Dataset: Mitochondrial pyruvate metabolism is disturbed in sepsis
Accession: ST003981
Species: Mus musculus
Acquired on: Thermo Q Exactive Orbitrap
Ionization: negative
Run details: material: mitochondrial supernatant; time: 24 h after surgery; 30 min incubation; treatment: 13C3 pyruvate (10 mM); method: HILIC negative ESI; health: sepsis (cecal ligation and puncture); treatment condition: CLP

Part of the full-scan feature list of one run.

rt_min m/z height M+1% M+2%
12.69 140.072 3.6e5 - -
12.69 198.077 9.7e5 - -
12.73 147.030 4.8e5 - -
12.73 139.040 4.0e5 - -
12.75 194.082 3.7e5 - -
12.76 210.077 6.4e5 - -
12.76 174.077 3.3e5 - -
12.77 147.030 5.8e5 - -
12.77 316.138 5.2e5 - -
12.77 152.072 5.1e5 - -
12.78 139.040 4.6e5 - -
12.79 144.067 2.5e6 7 -
12.79 157.051 1.0e6 - -
12.79 226.072 3.3e5 - -
12.80 158.893 3.3e5 - -
12.83 228.087 6.3e5 - -
12.83 135.045 5.4e5 - -
12.84 168.066 1.1e6 - -
12.84 115.004 1.0e6 - -
12.84 134.025 4.5e5 - -
12.85 94.030 2.6e6 - -
12.85 171.030 4.0e5 - -
12.87 141.019 4.0e5 - -
12.90 171.030 4.3e5 - -
12.92 139.040 4.3e5 - -
12.93 246.170 4.5e5 - -
12.94 141.056 2.8e6 - -
12.94 89.049 7.6e5 - -
12.94 243.142 4.4e5 - -
12.95 129.056 5.5e6 - -
12.97 186.077 1.7e6 - -
12.97 230.175 9.9e5 - -
12.97 147.030 7.2e5 - -
12.97 183.033 4.9e5 - -
12.97 171.030 4.5e5 - -
12.97 130.059 3.7e5 - -
12.98 302.159 9.9e5 - -
12.98 284.113 3.4e5 - -
12.99 141.056 2.5e6 - -
13.00 169.048 4.0e6 - -
